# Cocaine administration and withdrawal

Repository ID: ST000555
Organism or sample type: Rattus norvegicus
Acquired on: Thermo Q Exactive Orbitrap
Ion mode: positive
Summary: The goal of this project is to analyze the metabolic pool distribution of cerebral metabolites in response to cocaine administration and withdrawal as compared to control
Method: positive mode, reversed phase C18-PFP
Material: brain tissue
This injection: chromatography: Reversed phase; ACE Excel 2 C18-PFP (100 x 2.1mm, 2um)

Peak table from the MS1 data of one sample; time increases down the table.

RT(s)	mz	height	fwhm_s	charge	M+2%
279	527.5	3.0e4	2	-	-
279	542.2	1.0e5	2	-	-
279	683.1	7.7e4	3	-	-
279	674.5	4.5e4	3	-	-
279	95.4	4.1e4	8	-	-
279	394.4	3.7e4	3	-	-
279	538.7	3.4e4	3	-	-
279	659.1	3.3e4	3	-	-
279	531.8	3.1e4	3	-	-
280	546.7	7.8e4	2	1	-
280	552.0	5.6e4	3	-	-
280	545.2	4.7e4	3	-	-
280	679.1	3.8e4	2	-	-
280	552.7	3.0e4	2	-	-
280	555.4	8.0e4	2	1	-
280	548.7	4.9e4	2	-	-
280	561.9	3.7e4	2	-	-
280	689.8	3.5e4	2	1	-
280	558.1	3.2e4	3	-	-
281	553.9	5.6e4	3	-	-
281	700.8	5.5e4	2	-	-
281	557.3	4.3e4	2	-	-
281	176.2	3.3e4	33	-	-
281	681.1	3.1e4	2	-	-
281	204.9	1.4e5	22	-	-
281	569.8	1.1e5	2	1	-
281	705.1	1.1e5	2	1	-
281	573.3	7.4e4	2	-	-
281	566.3	4.9e4	3	-	-
281	565.4	3.4e4	2	-	-
282	582.0	9.8e4	2	1	-
282	727.2	8.9e4	2	1	-
282	716.2	6.7e4	3	-	-
282	562.8	6.1e4	2	-	-
282	574.6	5.2e4	2	1	-
282	707.5	4.1e4	2	1	-
282	322.1	3.9e4	4	-	-
282	490.6	3.4e4	2	-	-
282	484.4	3.4e4	2	-	-
282	587.3	9.0e4	2	1	-
282	571.5	6.6e4	2	-	-
282	578.2	6.3e4	3	1	-
282	483.9	6.1e4	3	-	-
282	575.1	5.9e4	3	-	-
282	495.3	5.5e4	3	-	-
282	435.2	4.5e4	2	-	-
282	493.8	3.5e4	2	-	-
282	488.3	3.4e4	3	-	-
282	595.2	1.3e5	2	-	-
282	590.7	1.0e5	2	-	-
282	738.2	9.0e4	2	-	-
282	498.2	7.4e4	2	1	-
282	580.5	6.9e4	3	1	-
282	583.9	6.8e4	2	-	-
282	600.0	6.7e4	2	1	-
282	500.3	4.0e4	2	-	-
283	596.2	1.2e5	2	1	-
283	599.5	9.0e4	2	1	-
283	749.2	8.2e4	2	1	-
283	506.7	6.4e4	2	1	-
283	505.7	6.2e4	2	-	-
283	591.1	5.9e4	3	-	-
283	589.3	5.7e4	2	-	-
283	592.7	5.3e4	2	-	-
283	744.8	3.4e4	1	1	-
283	740.6	3.3e4	2	-	-
283	608.4	1.3e5	2	1	-
283	605.0	1.1e5	2	1	-
283	601.4	8.0e4	2	-	-
283	598.2	6.6e4	4	-	-
283	514.6	5.8e4	2	-	-
283	511.0	3.7e4	3	1	-
283	759.9	3.6e4	2	-	-
284	520.2	1.4e5	2	1	23
284	613.8	1.0e5	2	1	-
284	512.9	1.0e5	2	-	-
284	610.3	9.3e4	2	-	-
284	617.2	9.1e4	2	1	-
284	606.8	8.6e4	2	1	-
284	517.4	6.9e4	2	-	-
284	521.9	6.3e4	2	-	-
284	771.2	6.2e4	2	-	-
284	513.9	5.9e4	3	-	-
284	615.8	5.7e4	4	-	-
284	515.0	4.8e4	4	-	-
284	502.9	3.7e4	3	-	-
284	511.6	3.2e4	4	-	-
284	508.7	3.0e4	2	-	-
284	528.4	8.9e4	2	-	-
284	619.1	6.1e4	2	-	-
284	622.8	5.8e4	2	1	-
284	408.3	5.6e4	3	-	-
284	782.5	5.6e4	2	-	-
284	316.2	5.1e4	3	1	-
284	261.2	4.8e4	4	-	-
284	615.3	4.5e4	3	-	-
284	270.9	4.2e4	2	-	-
284	298.1	3.7e4	3	-	-
284	241.3	3.4e4	13	-	-
284	505.4	3.2e4	3	-	-
